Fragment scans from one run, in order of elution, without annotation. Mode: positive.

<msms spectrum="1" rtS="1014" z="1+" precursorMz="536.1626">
<productMz>299.0601 281.0496 149.0441 415.0341 344.9741 167.0545 359.0264 223.0622 221.0829 341.0154</productMz>
<ab>100 63 51 46 21 17 16 11 10 9</ab>
</msms>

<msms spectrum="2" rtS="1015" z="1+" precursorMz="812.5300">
<productMz>795.6235 725.5687 605.6005 207.9247 627.5754 714.6573 794.7158 812.5312 645.7223 454.3238</productMz>
<ab>100 95 82 69 53 45 11 7 7 6</ab>
</msms>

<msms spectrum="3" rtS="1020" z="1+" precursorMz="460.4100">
<productMz>348.3073 321.3494 442.3019 443.3018 340.2297 140.0969 347.3605 404.2415 349.2675 400.2385</productMz>
<ab>100 29 28 24 12 11 8 6 4 4</ab>
</msms>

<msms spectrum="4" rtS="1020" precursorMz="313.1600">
<productMz>105.0122 295.2671 193.1090 235.1750 209.0907 217.1041 294.2442 207.1799 91.0915 183.2036</productMz>
<ab>100 83 45 41 34 14 12 12 5 5</ab>
</msms>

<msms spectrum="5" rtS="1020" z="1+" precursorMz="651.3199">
<productMz>337.2025 355.2131 373.2211 184.0723 247.0952 355.1469</productMz>
<ab>100 70 3 3 2 2</ab>
</msms>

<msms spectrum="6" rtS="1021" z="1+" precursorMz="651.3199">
<productMz>337.2350 633.5923 591.4604 443.2517 593.4695 338.0732 634.4460 355.2745 577.4432 615.4633</productMz>
<ab>100 11 5 5 5 3 3 3 3 3</ab>
</msms>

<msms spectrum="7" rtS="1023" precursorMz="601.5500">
<productMz>488.4899 461.4764 489.4668 487.5180 462.4759 460.4539 349.3104 140.1077 583.4400 348.2996</productMz>
<ab>100 55 46 32 26 15 5 4 2 2</ab>
</msms>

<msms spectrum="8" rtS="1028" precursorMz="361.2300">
<productMz>343.3527 283.2462 344.1557 287.2110 315.1901 305.1311 245.1772 319.0321 345.2033 301.2140</productMz>
<ab>100 27 27 17 17 17 13 12 11 10</ab>
</msms>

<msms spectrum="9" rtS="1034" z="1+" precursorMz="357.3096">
<productMz>340.2600 341.2579 323.2157 238.1392 302.2035 322.3634 237.1243 220.1504 312.3299 222.2379</productMz>
<ab>100 70 21 14 14 9 9 8 7 6</ab>
</msms>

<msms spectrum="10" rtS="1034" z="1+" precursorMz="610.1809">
<productMz>355.0678 285.0080 221.0830 299.0601 149.0440 239.0933 281.0496 400.9823 418.9933 344.9743</productMz>
<ab>100 91 50 49 45 32 26 25 17 14</ab>
</msms>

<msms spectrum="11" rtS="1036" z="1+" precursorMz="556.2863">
<productMz>539.4532 398.1999 538.3710 522.3541 301.2177 408.2481 426.2653 397.2012 380.1865 414.1483</productMz>
<ab>100 71 65 65 46 45 45 42 36 28</ab>
</msms>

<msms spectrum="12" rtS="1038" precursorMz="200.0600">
<productMz>158.0750 140.0803 139.1320 182.1274 159.0852 181.0581 164.1506</productMz>
<ab>100 21 11 7 3 3 2</ab>
</msms>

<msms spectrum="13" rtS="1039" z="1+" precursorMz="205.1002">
<productMz>202.0728 205.1017 200.1088 203.0997 201.1585 198.1086 199.1336 136.1373 149.1633</productMz>
<ab>100 54 52 41 8 8 7 3 2</ab>
</msms>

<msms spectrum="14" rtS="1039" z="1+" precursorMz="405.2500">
<productMz>303.1799 375.2493 291.1925 321.1899 167.0845 170.1404 219.1226 135.0656 105.0329</productMz>
<ab>100 53 19 9 3 3 3 3 3</ab>
</msms>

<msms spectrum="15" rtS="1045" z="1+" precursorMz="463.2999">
<productMz>446.1562 445.4030 405.2556 463.2959 193.0817 247.0810 325.1340 341.1444 221.1339 427.3170</productMz>
<ab>100 89 68 38 28 14 13 13 12 10</ab>
</msms>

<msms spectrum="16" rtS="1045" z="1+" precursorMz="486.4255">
<productMz>374.3249 486.4241 347.3172 469.3076 468.3111 375.2833 140.0926 348.3488 373.4605 451.2735</productMz>
<ab>100 57 29 24 23 11 10 10 8 7</ab>
</msms>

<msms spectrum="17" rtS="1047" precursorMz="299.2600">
<productMz>105.0329 91.0537 92.0571 221.0945 281.1307 207.1064 221.1221 206.1030 182.1034 220.1188</productMz>
<ab>100 52 51 39 32 30 26 25 21 21</ab>
</msms>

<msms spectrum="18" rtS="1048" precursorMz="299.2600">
<productMz>221.2299 220.1133 281.2589 206.1624 207.2359 219.2055 168.1525 105.1045 183.2267 182.1832</productMz>
<ab>100 71 42 15 13 12 10 9 8 6</ab>
</msms>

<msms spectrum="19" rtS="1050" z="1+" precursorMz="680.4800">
<productMz>133.0852 292.2336 291.2304 247.2045 134.0884 248.2077 293.2369 177.1109 165.0902 121.0641</productMz>
<ab>100 43 35 30 29 28 26 20 18 16</ab>
</msms>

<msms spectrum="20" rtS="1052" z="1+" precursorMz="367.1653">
<productMz>349.2884 247.2180 321.3157 348.3547 350.3282 331.3773 249.0895 309.2559 307.2562 245.1171</productMz>
<ab>100 21 14 13 10 10 9 9 9 7</ab>
</msms>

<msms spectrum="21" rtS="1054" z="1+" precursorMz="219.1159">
<productMz>91.0820 141.1052 201.2081 135.0986 178.0648 191.1051 113.1204 111.1285 153.1768 159.0282</productMz>
<ab>100 61 20 11 8 6 5 5 3 3</ab>
</msms>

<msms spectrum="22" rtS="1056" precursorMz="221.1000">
<productMz>203.1516 143.0648 117.1007 165.2163 137.1731 179.2096 129.0727 163.1446 175.2225 149.1909</productMz>
<ab>100 70 36 31 14 10 10 9 8 7</ab>
</msms>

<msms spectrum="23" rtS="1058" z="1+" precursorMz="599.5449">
<productMz>487.4903 460.4585 486.5060 348.3201 140.1104 488.5411 461.4266</productMz>
<ab>100 62 11 6 4 4 3</ab>
</msms>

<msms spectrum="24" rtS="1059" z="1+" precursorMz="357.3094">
<productMz>339.2409 301.1330 237.1074 219.1035 340.1620 321.2388 265.2555 283.2497 235.1859 233.2019</productMz>
<ab>100 30 29 28 20 16 13 10 9 8</ab>
</msms>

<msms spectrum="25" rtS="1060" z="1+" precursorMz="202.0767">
<productMz>184.1873 142.0715 141.1198 185.1510 159.1268 161.0830 114.9953 158.0879 143.0419 199.0315</productMz>
<ab>100 82 71 44 18 11 6 5 5 3</ab>
</msms>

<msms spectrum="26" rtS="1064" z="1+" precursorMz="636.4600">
<productMz>133.0850 291.2301 292.2332 134.0883 337.2025 293.2366 247.2040 248.2071 165.0897 177.1107</productMz>
<ab>100 38 38 34 34 33 28 24 21 19</ab>
</msms>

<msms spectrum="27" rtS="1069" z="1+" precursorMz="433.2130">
<productMz>193.0998 105.0329 115.0535 98.9837</productMz>
<ab>100 24 10 9</ab>
</msms>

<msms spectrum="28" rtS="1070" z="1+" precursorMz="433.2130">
<productMz>415.2537 105.0045 309.1730 313.1130 193.0706 320.9293 322.9810 311.1649 207.1902 416.3494</productMz>
<ab>100 42 41 14 7 5 4 4 3 2</ab>
</msms>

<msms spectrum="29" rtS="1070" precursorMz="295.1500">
<productMz>217.1306 91.0743 277.2330 217.8680 259.3249 191.1693 179.1104</productMz>
<ab>100 16 15 4 2 2 2</ab>
</msms>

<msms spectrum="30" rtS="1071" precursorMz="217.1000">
<productMz>157.0515 199.2065 189.1323 157.9883 155.1047 135.1016 133.1747 119.1472 149.1096 111.1364</productMz>
<ab>100 78 62 26 26 13 11 9 8 7</ab>
</msms>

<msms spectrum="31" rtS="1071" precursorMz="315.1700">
<productMz>195.1031 297.1768 117.0435 237.1684 298.1950 193.1501</productMz>
<ab>100 18 12 3 3 3</ab>
</msms>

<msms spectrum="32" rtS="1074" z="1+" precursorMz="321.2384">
<productMz>303.3373 243.1569 293.2377 217.1954 149.1002 219.1593 173.1668 289.2148 199.2404 247.2254</productMz>
<ab>100 46 23 17 11 9 9 8 8 8</ab>
</msms>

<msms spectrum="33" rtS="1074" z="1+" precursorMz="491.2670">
<productMz>417.2161 361.1540 473.2784 363.1690 305.0923 307.1077 105.0329 375.1679</productMz>
<ab>100 49 12 12 7 4 4 2</ab>
</msms>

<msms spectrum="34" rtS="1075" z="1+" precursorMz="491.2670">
<productMz>473.3282 417.2299 435.2668 455.3603 474.2798 419.2689 430.3403 433.4588</productMz>
<ab>100 23 17 6 4 3 2 2</ab>
</msms>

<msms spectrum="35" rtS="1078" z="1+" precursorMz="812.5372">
<productMz>725.6018 605.6132 207.9476 627.6737 714.6617 795.6729 645.6970 454.3342 528.4769 794.6049</productMz>
<ab>100 81 73 47 47 9 7 6 4 4</ab>
</msms>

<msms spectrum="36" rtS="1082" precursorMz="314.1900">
<productMz>296.2318 297.3402 218.1313 236.1782 219.2757 217.1560 194.2175 193.2454 92.1087 91.0665</productMz>
<ab>100 71 34 14 14 11 6 5 5 4</ab>
</msms>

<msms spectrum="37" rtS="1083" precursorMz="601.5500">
<productMz>488.4765 461.4962 489.4840 487.5290 462.4960 460.5067 349.3198 140.0896 348.3255 141.0946</productMz>
<ab>100 54 50 33 29 16 5 4 3 2</ab>
</msms>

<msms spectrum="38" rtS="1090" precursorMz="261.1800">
<productMz>243.1728 177.0779 163.1033 205.1821 149.0582 191.2168 203.1960 135.0709 219.1680 187.2123</productMz>
<ab>100 50 23 22 21 18 17 14 13 11</ab>
</msms>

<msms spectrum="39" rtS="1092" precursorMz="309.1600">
<productMz>231.1041 205.1021 105.0918 291.2516 217.1258 117.0685 193.1523 191.0932 167.2055 273.2828</productMz>
<ab>100 31 22 17 14 6 5 5 4 3</ab>
</msms>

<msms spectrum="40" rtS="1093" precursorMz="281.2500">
<productMz>263.2475 245.2505 235.2708 263.8803 155.1862 169.1368 197.1571 151.1488 179.1714</productMz>
<ab>100 25 18 7 6 5 2 2 2</ab>
</msms>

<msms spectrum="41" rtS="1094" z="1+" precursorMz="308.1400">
<productMz>290.2500 291.2823 230.0848 273.2543 229.0947 299.2879 252.3015 289.2671 262.2086 264.0833</productMz>
<ab>100 89 54 48 36 35 33 26 20 18</ab>
</msms>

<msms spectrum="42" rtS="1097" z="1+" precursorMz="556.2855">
<productMz>398.1930 380.1668 273.1606 397.1775 522.4349 257.1111 369.2333 539.4346 414.1885 415.2907</productMz>
<ab>100 84 77 66 54 51 36 35 26 21</ab>
</msms>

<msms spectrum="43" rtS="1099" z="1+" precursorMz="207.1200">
<productMz>91.0538 129.0691 179.0845 178.0764</productMz>
<ab>100 60 8 3</ab>
</msms>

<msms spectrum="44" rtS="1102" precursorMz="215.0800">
<productMz>215.0845 214.2156 214.0757 215.1386 215.2194 215.1758 214.0586 215.0423 215.1179 215.0235</productMz>
<ab>100 11 2 2 2 1 1 1 1 1</ab>
</msms>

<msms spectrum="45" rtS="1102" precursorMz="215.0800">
<productMz>197.0563 155.1431 181.2052 159.1194 173.1809 198.1547 169.1898 158.0742 97.0727 145.1904</productMz>
<ab>100 46 26 20 19 19 14 14 12 9</ab>
</msms>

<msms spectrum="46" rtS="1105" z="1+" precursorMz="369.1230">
<productMz>291.1785 313.1711 351.2638 235.0897 327.2106 350.4130 249.1311 247.1549 309.2711</productMz>
<ab>100 24 17 11 5 4 4 4 2</ab>
</msms>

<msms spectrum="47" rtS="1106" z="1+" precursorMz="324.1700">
<productMz>232.1140 233.1270 306.3337 263.8223 307.3613 305.3558 246.2000 247.2845</productMz>
<ab>100 20 13 11 9 6 2 2</ab>
</msms>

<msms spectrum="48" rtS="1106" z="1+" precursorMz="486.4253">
<productMz>486.4247 140.1425 374.3007 133.0850 347.2889 121.0640 292.2331 165.0897 248.2068 373.3045</productMz>
<ab>100 20 9 7 7 5 4 4 3 3</ab>
</msms>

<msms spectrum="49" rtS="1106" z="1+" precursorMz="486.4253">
<productMz>360.2250 374.3548 359.2571 469.3414 468.3647 347.3411 292.2242 140.0874 441.3534 291.2197</productMz>
<ab>100 94 55 39 35 27 19 14 13 11</ab>
</msms>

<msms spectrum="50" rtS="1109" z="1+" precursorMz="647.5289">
<productMz>535.5020 508.4846 600.6378 629.5790 526.5793 396.3119 534.4792 630.5857 460.4735 283.0761</productMz>
<ab>100 62 34 15 12 5 5 4 4 4</ab>
</msms>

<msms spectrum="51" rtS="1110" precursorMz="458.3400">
<productMz>315.1781 133.0850 165.0899 121.0640 291.2300 209.1157 247.2036 177.1109 105.0330 441.3183</productMz>
<ab>100 58 45 33 29 24 14 12 12 11</ab>
</msms>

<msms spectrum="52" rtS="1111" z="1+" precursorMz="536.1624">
<productMz>299.0598 281.0493 149.0439 415.0337 344.9739 359.0261 167.0543 223.0620 221.0828 341.0152</productMz>
<ab>100 59 51 43 23 16 14 10 9 9</ab>
</msms>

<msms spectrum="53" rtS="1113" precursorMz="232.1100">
<productMz>215.1699 214.1757 161.0996 173.1731 175.1326 176.0884 216.2084 203.2187 172.1320 136.1326</productMz>
<ab>100 56 44 24 18 15 13 13 12 12</ab>
</msms>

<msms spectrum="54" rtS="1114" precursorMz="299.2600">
<productMz>281.2653 105.0328 91.0539 282.2766 109.1006 263.2346 271.2833 194.1039 92.0573 97.1006</productMz>
<ab>100 98 85 79 71 71 56 56 55 50</ab>
</msms>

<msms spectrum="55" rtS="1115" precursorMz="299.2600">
<productMz>281.2474 263.2180 221.1212 253.2639 282.3163 245.3000 199.1848 220.1301 271.3233 239.2296</productMz>
<ab>100 72 34 22 19 16 12 12 10 9</ab>
</msms>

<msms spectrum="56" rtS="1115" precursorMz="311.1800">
<productMz>233.1280 207.1304 181.0969 167.1216 105.0706 233.9157 219.1174 293.2222 117.0707 205.1178</productMz>
<ab>100 95 18 13 11 10 10 9 8 7</ab>
</msms>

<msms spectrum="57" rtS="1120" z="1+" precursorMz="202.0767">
<productMz>141.0703 184.1761 185.2270 142.1279 160.1920 158.1229 142.9841 145.0092 193.1083 113.1322</productMz>
<ab>100 80 41 37 17 11 10 8 6 4</ab>
</msms>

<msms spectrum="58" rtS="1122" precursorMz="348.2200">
<productMz>313.2183 132.0740 131.0925 133.0949 312.3815 330.2588 235.1299 311.2083 234.1514 331.1920</productMz>
<ab>100 30 21 10 9 8 7 7 6 4</ab>
</msms>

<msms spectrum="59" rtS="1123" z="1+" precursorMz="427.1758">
<productMz>409.2955 269.2202 307.1943 386.1560 367.2275 349.2564 323.2603 315.2858 410.3770 129.0973</productMz>
<ab>100 81 66 46 43 40 37 28 18 18</ab>
</msms>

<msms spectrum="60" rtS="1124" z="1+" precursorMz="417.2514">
<productMz>381.3516 399.3424 297.3041 398.3941 400.3644 269.2444 385.1963 255.2797 389.3881 371.3759</productMz>
<ab>100 58 12 8 8 8 7 5 4 4</ab>
</msms>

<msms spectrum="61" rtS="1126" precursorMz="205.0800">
<productMz>203.0844 135.0796 149.1315 190.0766 121.1004 177.0909 135.1162 177.1256</productMz>
<ab>100 96 62 59 57 53 51 47</ab>
</msms>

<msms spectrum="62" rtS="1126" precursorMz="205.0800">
<productMz>149.0456 121.0253 187.1888 177.1084 201.1089 150.1273 145.1175 123.1594 196.1941 199.1863</productMz>
<ab>100 55 54 40 39 22 18 15 13 10</ab>
</msms>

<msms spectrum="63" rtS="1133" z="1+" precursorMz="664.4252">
<productMz>184.0722 632.5020 140.1424 496.2635 552.3325 525.3904 133.0851 551.3338 559.4858 543.4947</productMz>
<ab>100 48 36 18 17 10 10 9 8 7</ab>
</msms>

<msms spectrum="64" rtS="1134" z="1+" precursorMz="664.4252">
<productMz>608.4821 551.5327 552.4519 646.4392 632.6298 647.5609 524.5463 525.5294 559.6323 631.6213</productMz>
<ab>100 88 79 51 45 42 37 27 22 21</ab>
</msms>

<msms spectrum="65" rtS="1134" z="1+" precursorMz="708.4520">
<productMz>386.0941 184.0720 404.1059 185.0752 133.0844 148.0298 277.2125 159.1723 236.0471 519.9118</productMz>
<ab>100 26 9 5 3 3 3 3 2 2</ab>
</msms>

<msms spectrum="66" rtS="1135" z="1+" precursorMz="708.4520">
<productMz>386.1367 691.4585 690.5239 523.5292 650.5238 579.5724 611.6223 648.3413 663.5524 595.4999</productMz>
<ab>100 66 50 22 20 16 15 13 12 12</ab>
</msms>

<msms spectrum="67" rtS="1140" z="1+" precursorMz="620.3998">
<productMz>184.0722 406.2543 350.1577 124.9976 336.8781 166.0266 156.9343</productMz>
<ab>100 4 4 4 4 4 3</ab>
</msms>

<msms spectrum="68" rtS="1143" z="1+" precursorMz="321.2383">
<productMz>321.2420 243.1187 303.2391 217.1626 263.2541 275.2923 285.1754 195.1599 177.1847 123.0992</productMz>
<ab>100 91 81 11 11 8 7 7 6 6</ab>
</msms>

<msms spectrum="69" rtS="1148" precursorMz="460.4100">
<productMz>443.3153 348.3024 442.2704 460.4031 321.3251 340.1746 404.3253 322.2656 354.2339 140.0793</productMz>
<ab>100 28 23 17 9 5 4 4 4 3</ab>
</msms>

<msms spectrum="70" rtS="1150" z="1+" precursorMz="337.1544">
<productMz>319.2433 259.1419 263.1839 301.2637 233.1830 281.1408 231.1318 245.2301 279.2877 291.3228</productMz>
<ab>100 33 24 15 11 10 10 8 7 6</ab>
</msms>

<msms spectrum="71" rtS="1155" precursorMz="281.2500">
<productMz>263.2785 245.2503 235.2215 225.1385 179.1815 207.1458 221.2083 151.1400 165.1791</productMz>
<ab>100 22 10 10 3 3 3 3 2</ab>
</msms>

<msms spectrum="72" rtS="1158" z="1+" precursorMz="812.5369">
<productMz>725.5597 207.9367 605.6140 627.5975 714.6442 812.5437 645.6884 794.6687 795.6412 454.2849</productMz>
<ab>100 88 88 61 39 11 6 5 4 4</ab>
</msms>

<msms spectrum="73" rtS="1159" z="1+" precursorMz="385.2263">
<productMz>367.3216 349.1817 329.1833 307.2383 145.0819 257.2873 273.2466 271.2483 259.2377 205.2132</productMz>
<ab>100 18 14 12 9 8 6 6 6 5</ab>
</msms>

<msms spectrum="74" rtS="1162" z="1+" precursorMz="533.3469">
<productMz>515.3415 413.1765 516.4058 193.0159 473.2966 313.1992 514.5355 475.3206 411.4326 501.3893</productMz>
<ab>100 65 20 14 13 12 11 11 11 10</ab>
</msms>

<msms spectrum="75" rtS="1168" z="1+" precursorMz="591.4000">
<productMz>534.3980 575.4390 574.3912 533.4794 532.4725 583.7983 557.3302 546.4230 472.4816 451.3310</productMz>
<ab>100 27 21 13 3 3 3 2 2 2</ab>
</msms>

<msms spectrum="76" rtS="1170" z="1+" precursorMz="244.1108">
<productMz>226.2691 227.2123 167.1772 184.0114 188.2275 209.0450 216.1864 199.2571 228.0538 186.1502</productMz>
<ab>100 25 10 7 7 5 3 3 3 2</ab>
</msms>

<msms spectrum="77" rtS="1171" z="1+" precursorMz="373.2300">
<productMz>357.0901 355.3043 253.1946 317.1487 269.1583 295.1500 193.1537 345.2421 271.2384 255.2053</productMz>
<ab>100 54 48 21 9 8 7 7 6 6</ab>
</msms>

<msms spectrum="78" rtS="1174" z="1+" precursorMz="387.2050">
<productMz>369.3009 331.1142 309.0912 269.0875 368.3009 351.3465 370.3851 359.2488 313.2445 327.2807</productMz>
<ab>100 75 29 27 20 13 13 12 10 9</ab>
</msms>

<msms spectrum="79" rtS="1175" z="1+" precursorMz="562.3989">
<productMz>545.4061 544.3792 504.4527 485.3219 362.0611 543.4498 443.2681 530.4037 527.4814 475.4249</productMz>
<ab>100 61 13 9 8 7 7 7 7 6</ab>
</msms>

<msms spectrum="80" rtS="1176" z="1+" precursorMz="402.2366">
<productMz>318.2261 384.3332 385.2190 383.3730 357.3426 370.3487 365.4469 373.3158 367.3364 366.3307</productMz>
<ab>100 76 60 40 19 14 12 9 9 7</ab>
</msms>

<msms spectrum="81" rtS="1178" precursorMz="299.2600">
<productMz>281.2520 263.2222 282.1583 245.2761 221.1794 199.2271 211.1392 271.3150 197.2300 264.2286</productMz>
<ab>100 68 16 13 11 9 8 8 8 6</ab>
</msms>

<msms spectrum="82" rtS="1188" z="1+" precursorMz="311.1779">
<productMz>233.1328 207.1208 205.0961 181.1339 105.0468 167.0634 219.1292 293.2322 193.0946 275.2886</productMz>
<ab>100 21 21 14 14 12 9 7 6 3</ab>
</msms>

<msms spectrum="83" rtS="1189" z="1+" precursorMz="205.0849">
<productMz>149.0899 187.2321 203.1956 177.0882 135.1264 198.1086 199.0815 123.1179 201.1100 200.0428</productMz>
<ab>100 51 37 24 21 16 14 10 10 9</ab>
</msms>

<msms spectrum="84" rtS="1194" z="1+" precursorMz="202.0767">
<productMz>184.2226 141.0955 185.0964 142.1210 160.1895 183.2152 159.1439 143.0648 160.9692 198.1006</productMz>
<ab>100 66 61 45 17 15 11 8 5 5</ab>
</msms>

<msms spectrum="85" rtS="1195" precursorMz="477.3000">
<productMz>421.2815 420.3170 365.2139 459.3428 364.2003 419.4119 460.2749 422.1350</productMz>
<ab>100 31 11 8 6 4 3 2</ab>
</msms>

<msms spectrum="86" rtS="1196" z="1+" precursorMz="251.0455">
<productMz>233.1303 145.0280 105.0483 205.1655 207.1207 191.2427 223.1924 215.1974 193.2476 195.0813</productMz>
<ab>100 27 12 10 8 8 8 7 7 7</ab>
</msms>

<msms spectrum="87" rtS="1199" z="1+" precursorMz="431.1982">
<productMz>385.2216 413.2708 353.1810 311.2055 237.1153 307.1922 167.0997 117.0720 207.1128 335.1843</productMz>
<ab>100 42 28 27 26 25 20 18 16 15</ab>
</msms>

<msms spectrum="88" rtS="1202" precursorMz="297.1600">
<productMz>219.0758 279.2458 181.0953 193.0639 205.1497 261.2291 167.0709 141.0499 219.9245 91.1122</productMz>
<ab>100 27 13 11 8 7 6 4 4 3</ab>
</msms>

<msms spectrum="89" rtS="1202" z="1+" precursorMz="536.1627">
<productMz>299.0599 281.0495 149.0440 415.0339 344.9742 359.0264 184.0723 167.0544 223.0621 341.0155</productMz>
<ab>100 62 52 47 19 14 14 12 10 8</ab>
</msms>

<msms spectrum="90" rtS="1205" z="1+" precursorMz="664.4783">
<productMz>184.0723 496.2667 552.3303 608.3949 551.3120 495.2621 133.0861 515.3575 384.9215 104.1068</productMz>
<ab>100 21 17 10 5 4 4 3 3 3</ab>
</msms>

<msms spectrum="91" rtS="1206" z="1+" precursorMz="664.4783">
<productMz>606.3503 608.5059 646.4810 647.5464 552.4711 607.5612 604.6348 184.0636 629.4650 437.3426</productMz>
<ab>100 48 30 22 13 10 5 5 4 3</ab>
</msms>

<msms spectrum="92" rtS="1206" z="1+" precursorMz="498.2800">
<productMz>498.2789 442.2169 441.2133 184.0722 185.0757 186.0767 104.1063 385.1477</productMz>
<ab>100 14 7 6 2 2 1 1</ab>
</msms>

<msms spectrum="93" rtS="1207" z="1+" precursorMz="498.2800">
<productMz>441.2603 442.2538 480.3919 184.0411 185.0455 186.1012 479.5049 481.5302 440.2749 478.4954</productMz>
<ab>100 69 61 42 19 9 9 9 3 2</ab>
</msms>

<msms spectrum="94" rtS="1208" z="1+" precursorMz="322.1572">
<productMz>305.1652 304.2593 303.3011 263.2175 287.2099 244.1144 243.1865 264.2599 217.0313 286.3569</productMz>
<ab>100 70 41 39 29 19 16 15 13 13</ab>
</msms>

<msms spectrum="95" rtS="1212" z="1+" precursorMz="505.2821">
<productMz>487.3083 418.4159 449.2317 364.3726 447.4517 488.3318 445.3265 473.3539 417.3034 385.2586</productMz>
<ab>100 77 50 24 17 16 11 10 9 9</ab>
</msms>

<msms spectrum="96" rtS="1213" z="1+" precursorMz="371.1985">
<productMz>255.1183 206.0895 316.1365 294.1559 356.0792 315.1435 357.1760 354.2341 192.0859 250.1238</productMz>
<ab>100 60 36 32 32 19 13 12 12 8</ab>
</msms>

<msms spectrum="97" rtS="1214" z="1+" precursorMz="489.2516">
<productMz>471.2893 472.3770 369.3319 461.3817 431.4183 433.2898 367.2365 429.4469 251.2280 457.1683</productMz>
<ab>100 20 15 14 12 12 12 10 10 9</ab>
</msms>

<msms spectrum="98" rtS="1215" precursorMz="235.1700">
<productMz>165.0565 217.1606 151.0151 97.0987 179.0879 193.0966 207.1540 83.1063 118.0831 137.0593</productMz>
<ab>100 99 48 45 44 28 24 23 19 17</ab>
</msms>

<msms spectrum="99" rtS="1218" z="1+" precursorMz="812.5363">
<productMz>725.6088 605.6616 207.9581 627.6305 714.6798 795.6656 454.3183 794.6007 645.6967 548.4103</productMz>
<ab>100 79 69 57 38 6 5 4 3 3</ab>
</msms>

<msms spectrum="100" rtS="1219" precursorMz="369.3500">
<productMz>351.2020 291.1388 313.1208 352.2191 249.1219 247.1973 235.0974 309.3410 327.2237 265.2009</productMz>
<ab>100 62 23 15 10 8 7 7 7 5</ab>
</msms>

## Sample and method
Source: Homo sapiens
Acquired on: LTQ Orbitrap Velos
Preparation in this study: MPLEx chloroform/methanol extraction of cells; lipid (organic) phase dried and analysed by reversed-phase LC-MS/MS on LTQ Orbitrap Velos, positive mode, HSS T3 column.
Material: primary human airway epithelial cells
Time: 48 h
Method: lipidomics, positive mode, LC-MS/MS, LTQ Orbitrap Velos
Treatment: icMERS-CoV infection
Extract: MPLEx chloroform/methanol, lipid phase
Study: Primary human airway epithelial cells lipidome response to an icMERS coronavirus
